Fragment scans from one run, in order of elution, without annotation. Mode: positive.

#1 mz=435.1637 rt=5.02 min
435.1658 100
417.1568 3
391.1743 3
375.1473 3
379.0174 2
257.0419 2
60.0324 2
129.1359 2
307.9468 2
239.7249 2
182.0221 2
195.9370 2
69.9303 2
340.2705 1

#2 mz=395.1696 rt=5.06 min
395.1744 100
377.1616 36
363.1582 26
317.1399 22
299.1280 19
335.1605 19
257.1152 18
331.1565 17
271.1318 17
285.1115 16
335.1136 16
289.1420 15
271.0956 14
289.1028 14

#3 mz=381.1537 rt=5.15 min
381.1493 100
303.1213 18
363.1500 14
321.1376 13
349.1427 12
275.1260 12
257.1173 12
317.1386 10
335.1559 10
243.1014 10
285.1107 9
331.1150 9
261.1088 9
289.1096 8

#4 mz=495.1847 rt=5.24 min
495.1917 100
477.1782 7
55.0203 6
463.1648 5
55.0160 4
451.1960 3
449.1940 3
433.1458 3
445.1581 3
167.0693 2
213.0898 2
135.0417 2
193.0836 2
189.0892 2

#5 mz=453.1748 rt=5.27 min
453.1786 100
347.1458 10
365.1575 4
435.1701 4
421.1537 3
391.1712 3
409.1453 2
421.1103 2
409.1884 2
407.1849 1
379.1508 1
342.4212 1
361.1361 1
213.9649 1

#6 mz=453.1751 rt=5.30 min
453.1809 100
435.1689 5
421.1591 5
393.1680 4
409.1459 4
391.1721 4
421.1112 3
409.1880 3
329.1385 3
403.1553 2
391.1350 2
339.1235 2
379.1430 2
255.0991 2

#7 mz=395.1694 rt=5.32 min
395.1731 100
317.1391 29
377.1628 27
257.1169 20
331.1548 18
299.1280 17
303.1248 17
363.1527 16
335.1510 16
271.1327 16
289.1417 16
359.1476 15
275.1254 15
289.1052 13

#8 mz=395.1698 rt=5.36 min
395.1713 100
317.1385 30
377.1581 24
299.1271 22
331.1541 21
363.1537 18
289.1436 17
271.1321 17
345.1346 17
335.1522 17
243.1010 16
257.1163 16
275.1254 16
285.1116 15

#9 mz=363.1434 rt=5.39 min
363.1456 100
303.1257 17
317.1404 17
257.1163 15
345.1361 15
345.1731 14
285.1110 14
299.1293 10
331.1225 10
285.1463 10
243.1004 9
271.1320 9
317.1767 9
303.1618 9

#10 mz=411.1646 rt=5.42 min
411.1674 100
365.1783 13
351.1620 13
333.1341 13
393.1638 13
315.1213 11
273.1106 11
287.1270 10
361.1258 10
379.1557 9
337.1445 9
393.2137 8
245.1155 8
319.1176 8

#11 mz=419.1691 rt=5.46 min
419.1717 100
401.1628 9
341.1407 7
359.1509 7
373.1689 7
387.1522 6
313.1454 5
355.1568 5
295.1335 5
401.2055 5
299.1298 4
359.1117 4
327.1249 4
323.1292 4

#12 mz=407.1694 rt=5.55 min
407.1711 100
329.1398 13
389.1628 12
347.1534 10
375.1469 9
283.1325 8
301.1449 8
343.1562 8
287.1289 8
361.1695 8
269.1164 7
357.1362 7
311.1295 7
333.1373 6

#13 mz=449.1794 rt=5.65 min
449.1860 100
431.1679 6
417.1563 4
405.1481 4
371.1521 4
389.1596 3
387.1799 3
325.1457 3
343.1555 3
403.1807 3
311.1293 3
357.1315 3
405.1933 3
353.1407 2

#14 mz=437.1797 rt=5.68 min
419.1692 100
393.1518 96
405.1669 74
359.1494 72
377.1694 59
271.1330 52
375.1800 50
345.1347 46
377.1182 45
391.1825 43
331.1556 43
299.1270 42
313.1425 42
405.1191 40

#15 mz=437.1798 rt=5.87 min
437.1852 100
377.1632 7
419.1686 7
299.1275 7
313.1432 7
405.1581 7
359.1491 7
345.1340 6
341.1380 6
327.1225 5
393.1475 5
331.1544 5
391.1783 5
317.1389 4

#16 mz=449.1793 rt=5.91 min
449.1838 100
417.1555 5
431.1674 5
329.1407 4
389.1624 4
343.1559 4
371.1509 4
405.1440 4
311.1299 4
339.1236 3
403.1755 3
405.1943 3
353.1404 3
387.1766 3

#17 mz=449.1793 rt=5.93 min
449.1828 100
431.1657 5
417.1588 4
405.1910 4
371.1514 3
389.1620 3
387.1786 3
403.1740 3
357.1364 3
343.1581 3
353.1395 3
405.1443 3
325.1447 3
375.1415 3

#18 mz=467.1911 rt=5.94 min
51.9058 100
51.9098 92
449.1844 90
423.1575 85
435.1237 76
405.1909 74
435.1682 65
407.1725 55
421.1970 47
407.1301 46
329.1378 45
363.1436 43
389.1630 41
83.0485 41

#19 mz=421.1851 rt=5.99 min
343.1541 100
403.1757 96
361.1660 78
361.1256 77
377.1571 74
325.1425 66
315.1261 66
315.1523 66
389.1577 64
357.1703 63
389.1187 62
283.1320 60
297.1470 58
329.1385 53

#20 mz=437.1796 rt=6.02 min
437.1844 100
419.1659 8
405.1574 8
359.1506 7
317.1392 7
393.1534 6
299.1279 6
341.1400 6
331.1549 6
377.1637 6
345.1351 5
313.1439 5
327.1240 5
271.1329 4

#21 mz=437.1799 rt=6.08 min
437.1828 100
359.1491 8
405.1548 7
419.1671 7
377.1588 7
341.1386 6
299.1280 5
327.1224 5
331.1543 5
271.1318 4
313.1435 4
375.1785 4
393.1482 4
363.1487 4

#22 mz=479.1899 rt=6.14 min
479.1950 100
447.1659 7
461.1786 5
341.1405 4
313.1454 4
419.1723 4
323.1297 3
359.1476 3
355.1564 3
401.1572 3
435.1658 3
387.1392 3
383.1466 3
299.1292 3

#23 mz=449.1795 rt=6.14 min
449.1815 100
431.1633 7
371.1516 7
357.1358 6
311.1299 6
417.1537 6
343.1569 6
389.1577 5
431.2166 5
329.1407 5
405.1890 5
325.1448 4
283.1313 4
385.1618 4

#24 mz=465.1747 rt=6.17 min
465.1705 100
433.1438 5
447.2113 4
387.1436 4
421.1831 4
327.1239 4
447.1671 4
341.1403 3
299.1291 3
403.1674 3
369.1646 3
387.1840 3
327.1601 3
313.1446 3

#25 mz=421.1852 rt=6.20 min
421.1909 100
343.1540 14
403.1746 12
361.1641 11
389.1609 10
361.1298 10
325.1431 9
329.1385 9
375.1810 9
315.1522 8
301.1410 8
357.1699 8
315.1276 8
297.1476 7

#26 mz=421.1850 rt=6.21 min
421.1911 100
343.1542 14
361.1654 12
403.1744 11
389.1596 10
315.1224 9
301.1434 9
325.1432 9
311.1277 8
357.1703 8
283.1321 8
329.1397 8
361.1284 7
377.1546 7

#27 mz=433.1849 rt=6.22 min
433.1896 100
355.1549 11
373.1667 9
415.1717 8
401.1623 7
327.1602 7
313.1443 6
387.1801 6
341.1394 5
389.1585 5
295.1327 5
309.1488 5
341.1757 5
415.2231 4

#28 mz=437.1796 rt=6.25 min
437.1823 100
359.1516 9
377.1620 7
405.1529 7
345.1358 6
313.1445 6
419.1666 6
299.1286 6
331.1554 6
327.1240 6
317.1396 6
387.1404 5
341.1402 5
285.1136 5

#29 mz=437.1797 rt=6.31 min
437.1817 100
405.1533 8
359.1505 7
377.1600 7
313.1442 6
341.1398 6
345.1351 6
419.1658 6
271.1313 6
299.1284 6
331.1564 6
317.1395 5
327.1245 5
387.1467 5

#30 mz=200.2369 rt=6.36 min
200.2368 100
177.0694 3
116.1429 1
195.0806 1

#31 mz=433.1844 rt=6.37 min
433.1885 100
355.1537 9
415.1700 8
373.1657 8
401.1599 7
327.1589 7
313.1429 6
341.1403 6
295.1316 6
387.1808 5
337.1420 5
341.1675 5
309.1477 5
373.1279 4

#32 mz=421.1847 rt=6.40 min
421.1894 100
343.1547 14
403.1733 14
389.1629 13
361.1653 12
325.1449 9
375.1832 8
283.1322 8
301.1445 8
329.1404 8
297.1499 8
311.1291 8
315.1601 7
371.1511 7

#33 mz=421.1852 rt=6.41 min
421.1898 100
361.1675 13
343.1554 12
389.1582 11
403.1731 10
325.1445 9
315.1597 9
329.1395 9
361.1294 8
283.1331 8
357.1713 7
297.1493 7
375.1827 7
269.1169 7

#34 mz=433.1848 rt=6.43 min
433.1880 100
355.1562 9
373.1683 8
327.1608 8
415.1709 7
295.1341 6
387.1789 6
313.1451 6
341.1406 6
401.1579 5
337.1453 5
309.1501 5
355.1927 4
415.2206 4

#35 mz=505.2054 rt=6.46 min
505.2115 100
487.1910 7
461.2235 5
473.1804 3
461.1733 3
367.1527 3
427.1740 3
487.2450 3
219.0997 2
445.1873 2
385.1648 2
177.0898 2
349.1401 2
203.0692 2

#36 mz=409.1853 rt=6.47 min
331.1558 100
271.1328 77
313.1447 72
359.1509 68
349.1648 66
391.1781 65
299.1287 63
289.1426 60
285.1484 59
349.1286 57
317.1406 57
377.1611 55
257.1171 54
229.1223 50

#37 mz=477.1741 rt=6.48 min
53.0192 100
433.1773 73
445.1512 62
459.2074 61
53.0233 48
445.1978 46
339.1611 41
325.1448 39
427.1772 38
459.1646 38
399.1811 37
367.1612 37
367.1924 36
371.1834 36

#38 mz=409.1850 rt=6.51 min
331.1561 100
317.1403 87
271.1325 77
391.1763 71
313.1450 68
299.1297 65
349.1694 64
377.1215 61
359.1474 59
377.1657 58
289.1405 56
303.1592 53
285.1116 51
275.1259 49

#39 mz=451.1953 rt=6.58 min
373.1663 100
433.1871 92
359.1497 83
407.1628 80
419.1755 79
313.1434 79
341.1395 73
405.1968 66
355.1542 66
419.1322 63
327.1232 60
377.1591 59
391.1801 59
401.1580 58

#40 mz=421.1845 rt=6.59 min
421.1883 100
343.1548 11
403.1728 9
389.1596 9
329.1387 8
375.1797 8
325.1439 8
301.1435 8
357.1704 7
361.1640 7
371.1505 6
283.1329 6
347.1513 6
311.1277 6

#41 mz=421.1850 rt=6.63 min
421.1878 100
343.1550 12
361.1667 12
389.1581 10
403.1738 10
315.1601 8
301.1446 8
329.1396 8
297.1491 8
325.1451 7
375.1826 7
371.1511 6
311.1288 6
283.1331 6

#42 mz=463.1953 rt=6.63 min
463.2014 100
431.1710 5
339.1605 4
357.1706 4
343.1549 4
385.1661 4
445.1852 4
419.1610 3
403.1768 3
371.1509 3
367.1542 3
401.1953 3
353.1400 3
389.1580 3

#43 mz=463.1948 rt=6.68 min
463.2009 100
445.1835 5
385.1663 4
419.2073 4
403.1740 4
339.1604 4
431.1731 4
325.1448 4
353.1395 3
343.1556 3
445.2391 3
401.1959 3
297.1450 3
297.1116 3

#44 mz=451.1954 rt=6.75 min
451.2020 100
373.1668 7
355.1551 7
341.1404 6
391.1762 6
433.1822 6
419.1729 6
345.1719 5
313.1448 5
331.1553 5
377.1572 5
327.1604 5
295.1342 5
359.1514 5

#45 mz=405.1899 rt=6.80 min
405.1939 100
327.1581 17
345.1691 16
387.1797 15
373.1648 14
359.1848 13
313.1428 12
299.1631 11
341.1737 11
285.1475 10
309.1479 10
355.1530 10
299.1270 9
331.1537 9

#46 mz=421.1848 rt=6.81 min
421.1867 100
343.1546 10
389.1575 8
361.1659 8
283.1328 7
315.1591 7
329.1389 7
403.1711 7
301.1441 7
297.1489 6
325.1438 6
371.1501 6
311.1280 5
375.1827 5

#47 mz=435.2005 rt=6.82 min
357.1689 100
417.1902 78
375.1796 73
343.1530 72
403.1309 63
329.1674 61
375.1447 59
339.1573 59
403.1750 58
325.1417 58
329.1371 57
283.1313 52
315.1583 51
297.1481 51

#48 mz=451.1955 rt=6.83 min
451.2017 100
341.1402 9
313.1449 8
373.1666 8
391.1774 7
419.1715 6
433.1809 6
331.1556 6
355.1553 6
271.1311 5
359.1509 5
299.1290 5
327.1611 5
345.1715 5

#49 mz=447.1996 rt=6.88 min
369.1706 100
429.1878 79
341.1747 71
309.1481 68
387.1817 67
373.1651 65
355.1536 65
415.1776 64
327.1593 61
415.1303 60
403.1691 60
337.1437 56
341.1389 55
401.1954 54

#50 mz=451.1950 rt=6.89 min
451.2014 100
341.1387 8
373.1648 7
331.1542 7
419.1698 7
327.1599 7
391.1777 6
313.1434 6
359.1487 6
433.1805 5
295.1327 5
377.1557 5
405.1959 5
299.1271 5

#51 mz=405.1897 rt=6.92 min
405.1924 100
345.1689 20
327.1575 19
387.1793 16
359.1847 13
373.1636 12
299.1625 12
345.1321 12
285.1470 11
355.1530 11
313.1425 9
341.1735 9
267.1375 9
331.1537 9

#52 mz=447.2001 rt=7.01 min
429.1882 100
369.1698 100
387.1807 94
341.1735 86
415.1760 86
327.1579 80
401.1960 72
397.1636 68
327.1215 65
337.1431 64
403.1674 62
383.1837 62
355.1530 61
309.1478 60

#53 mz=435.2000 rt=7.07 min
357.1707 100
250.1064 100
343.1549 93
375.1809 83
403.1772 79
403.1309 73
339.1598 73
329.1754 72
417.1920 69
311.1642 68
297.1487 64
325.1441 62
329.1389 60
391.1710 59

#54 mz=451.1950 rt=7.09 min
451.1998 100
419.1718 7
313.1443 6
355.1555 5
391.1764 5
373.1635 5
433.1860 5
345.1715 4
341.1395 4
407.2098 4
359.1444 4
327.1605 4
299.1291 4
377.1600 4

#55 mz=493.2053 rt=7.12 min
493.2083 100
461.1797 6
475.1894 4
355.1510 4
449.2239 4
387.1823 3
323.1273 3
433.1873 3
337.1432 3
323.1640 3
327.1609 3
369.1706 3
341.1397 3
401.1599 3

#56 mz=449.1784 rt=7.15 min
449.1733 100
417.1448 5
357.1712 4
431.2093 4
339.1593 4
311.1281 4
329.1382 4
405.1843 4
371.1851 4
311.1636 3
339.1229 3
417.1961 3
283.1329 3
297.1480 3

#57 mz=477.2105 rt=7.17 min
445.1869 100
53.0232 90
459.1980 85
433.1755 75
399.1791 74
53.0192 74
357.1716 58
403.1730 53
381.1675 53
417.1911 52
339.1578 52
353.1743 48
325.1426 47
385.1642 46

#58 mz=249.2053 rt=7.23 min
174.9519 100
221.0974 100
189.0905 99
221.1322 87
243.0799 80
229.0642 74
189.1270 71
234.1029 70
207.1163 50
193.0502 45
193.0992 44
217.0853 43
231.1376 42
175.1115 41

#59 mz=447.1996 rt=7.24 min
447.2052 100
369.1685 8
387.1784 6
415.1757 6
429.1864 6
341.1740 6
355.1531 6
403.1666 5
323.1635 5
327.1594 4
309.1471 4
351.1583 4
383.1836 4
397.1620 4

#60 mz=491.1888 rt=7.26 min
491.1933 100
473.2226 6
459.1551 5
447.1921 4
353.1742 3
395.1873 3
431.1717 3
431.2080 3
441.1924 3
417.1941 3
459.2088 3
339.1600 3
149.0954 3
135.0798 3

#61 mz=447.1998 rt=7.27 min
447.2053 100
415.1739 7
429.1845 7
369.1710 6
387.1798 6
327.1610 6
355.1548 5
309.1494 5
429.2379 4
341.1763 4
351.1611 4
337.1455 4
369.2084 4
355.1923 4

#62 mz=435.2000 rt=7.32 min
357.1714 100
403.1736 85
417.1903 72
339.1606 66
297.1497 65
325.1449 60
375.1800 60
283.1334 57
343.1549 57
385.1623 49
311.1651 48
361.1645 48
329.1392 46
375.1415 45

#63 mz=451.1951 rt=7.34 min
451.1979 100
419.1685 9
391.1787 5
341.1371 5
359.1475 5
313.1418 4
295.1310 4
299.1255 4
331.1596 4
373.1671 4
433.1799 4
271.1321 4
355.1524 4
229.1204 3

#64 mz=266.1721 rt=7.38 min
266.1718 100
234.1117 1

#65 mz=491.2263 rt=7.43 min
491.2303 100
459.2089 9
413.1953 7
339.1562 7
353.1747 6
381.1657 6
473.2199 6
447.1912 6
191.1063 6
151.0740 6
399.1810 5
311.1632 5
431.2065 5
459.1616 5

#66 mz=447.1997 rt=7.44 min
447.2039 100
387.1814 7
415.1739 7
369.1707 7
327.1599 6
429.1865 6
341.1750 5
355.1545 4
309.1486 4
323.1646 4
351.1597 4
337.1447 4
403.1673 4
403.2138 4

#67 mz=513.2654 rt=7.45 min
513.2660 100
295.1510 12
241.1040 7
57.0296 5
296.1546 1
183.1008 1
273.1680 1
242.1072 1
441.2074 1
201.1110 1
147.0647 1
129.0539 1

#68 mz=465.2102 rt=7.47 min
433.1898 100
327.1572 83
447.2011 83
405.1967 74
387.1810 70
355.1544 68
215.1054 66
285.1476 63
369.1705 58
391.1750 57
345.1345 57
313.1428 57
229.1214 57
189.0902 56

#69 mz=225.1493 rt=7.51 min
225.1480 100
225.0701 1
225.0956 1
225.1877 1

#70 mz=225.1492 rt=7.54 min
225.1479 100
100.1116 2

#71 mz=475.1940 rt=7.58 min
475.1875 100
431.2043 4
443.1589 4
457.2251 4
369.1676 3
397.2033 3
383.1898 3
415.1714 3
415.2157 3
351.1589 3
355.1541 3
365.1748 3
379.1910 3
383.1473 2

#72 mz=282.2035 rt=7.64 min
282.2032 100
250.1782 2
266.0373 1
254.1267 1
262.0425 1
267.1169 1
236.1525 1
238.0405 1
214.0412 1
254.0861 1
222.1356 1
62.9798 1
238.1345 1
161.1012 1

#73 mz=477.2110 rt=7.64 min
477.2151 100
53.0232 6
445.1868 5
53.0192 3
417.1929 3
433.2303 3
367.1562 3
339.1606 3
459.2033 3
399.1809 3
353.1767 3
371.1878 3
403.1757 2
385.1667 2

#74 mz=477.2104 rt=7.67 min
477.2144 100
53.0233 6
417.1877 5
445.1870 5
459.1914 4
433.2277 4
357.1681 3
53.0191 3
339.1585 3
459.2407 3
367.1541 3
325.1445 3
385.1663 2
415.2103 2

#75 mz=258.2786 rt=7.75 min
258.2782 100
214.0406 1
242.0358 1
238.0411 1
228.0561 1
222.0457 1

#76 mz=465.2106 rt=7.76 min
433.1858 100
355.1536 61
309.1454 60
327.1575 59
447.2002 58
387.1814 53
345.1685 52
405.1924 51
341.1731 48
373.1652 46
295.1311 45
313.1422 44
299.1263 40
337.1426 40

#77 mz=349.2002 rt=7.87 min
349.2045 100
289.1435 34
317.1390 30
331.1911 29
271.1319 25
303.1955 23
243.1372 23
257.1162 23
331.1547 23
221.1163 20
257.1516 20
271.1698 19
285.1854 18
229.1214 16

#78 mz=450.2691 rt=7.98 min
390.1960 100
149.0951 64
376.2174 64
106.9629 63
50.0201 62
50.0241 57
129.0245 57
214.0105 56
327.1918 56
97.0164 55
387.2187 55
121.8815 54
74.0735 53
325.2159 53

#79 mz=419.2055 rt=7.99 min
419.2112 100
341.1734 12
387.1801 11
401.1950 10
359.1860 10
265.1030 8
299.1631 8
327.1591 7
369.1672 7
359.1478 6
375.1770 6
309.1478 6
313.1797 5
373.1995 5

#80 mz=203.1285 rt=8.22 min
175.1116 100
175.0750 84
157.1008 72
143.0854 61
161.0961 60
159.1170 49
133.1007 46
147.1169 45
185.1319 40

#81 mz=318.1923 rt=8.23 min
258.1569 100
300.1662 84
286.1137 81
300.2013 70
272.1300 66
230.1260 43
244.1408 40
238.0928 37
194.2145 37
286.1519 37
258.1178 37
69.9297 36
141.8514 35
186.1351 35

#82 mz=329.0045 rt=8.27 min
98.9837 100
269.1529 72
311.1635 46
283.1695 46
269.1163 42
297.1473 32
255.1364 29
227.1071 26
241.1215 25
251.1417 19
174.9912 18
241.1570 18
283.1321 17
255.0998 17

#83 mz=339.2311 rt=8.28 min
339.2306 100
279.1384 3
311.1640 2
293.1532 2
321.1479 1
297.1488 1
265.1599 1
321.1847 1
279.1775 1
251.1421 1
261.1488 1
311.2008 1
265.1207 1
237.1273 1

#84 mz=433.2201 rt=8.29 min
341.1761 100
355.1921 89
401.1554 78
401.1991 71
373.1996 66
373.1643 63
415.2145 63
359.1876 60
327.1599 58
383.1822 57
341.1380 56
313.1811 51
389.1901 50
359.1497 48

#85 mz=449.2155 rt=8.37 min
449.2217 100
417.1900 9
371.1868 6
339.1602 6
357.1710 5
325.1803 5
431.2024 5
389.2007 4
353.1749 4
311.1637 4
215.1060 4
405.2277 4
373.2008 3
325.1438 3

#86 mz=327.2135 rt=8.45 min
327.2141 100
267.1378 3
281.1532 2
295.1329 1
309.1495 1
98.9839 1
267.1726 1
309.1796 1
253.1209 1
239.1422 1
267.0998 1
257.1583 1
225.1268 1
299.1635 1

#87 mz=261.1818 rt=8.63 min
261.1849 100
201.1268 33
201.0902 28
187.1116 23
185.1766 23
128.1067 20
243.1363 19
233.1320 16
229.1212 16
187.1474 15
173.0951 14
142.1218 14
246.1407 14
243.1743 13

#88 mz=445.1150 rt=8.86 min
445.1153 100
430.0910 1
385.2007 1
413.1922 1
353.1770 1
367.1921 1
335.1651 1
339.1970 1
311.1641 1
325.1810 1
321.1869 1
307.1704 1

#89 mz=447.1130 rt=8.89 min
447.1134 100
329.1748 1
432.0910 1
369.2061 1
387.2196 1
403.2099 1
355.1897 1
173.0949 1
415.1750 1
397.2020 1
149.0956 1
415.2112 1
373.2015 1
327.1956 1

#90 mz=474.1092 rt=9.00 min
415.0351 100
344.9753 97
91.0568 29
474.1082 14
433.0444 13
367.9914 8
114.0724 6
362.9854 6
458.0761 4
326.9686 4
414.9583 3
250.0748 3
399.0097 2

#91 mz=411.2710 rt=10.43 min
411.2664 100
393.2817 4
379.2298 3
225.1121 3
351.2330 2
210.1841 2
259.1680 2
119.0847 2
187.0337 2
109.1005 2
206.1454 2
254.1975 2
75.0882 2
149.9246 2

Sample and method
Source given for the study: environmental samples
MS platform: Q Exactive
Study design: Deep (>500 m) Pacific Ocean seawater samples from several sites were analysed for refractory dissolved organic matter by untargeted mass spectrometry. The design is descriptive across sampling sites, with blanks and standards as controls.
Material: deep seawater dissolved organic matter
Setting: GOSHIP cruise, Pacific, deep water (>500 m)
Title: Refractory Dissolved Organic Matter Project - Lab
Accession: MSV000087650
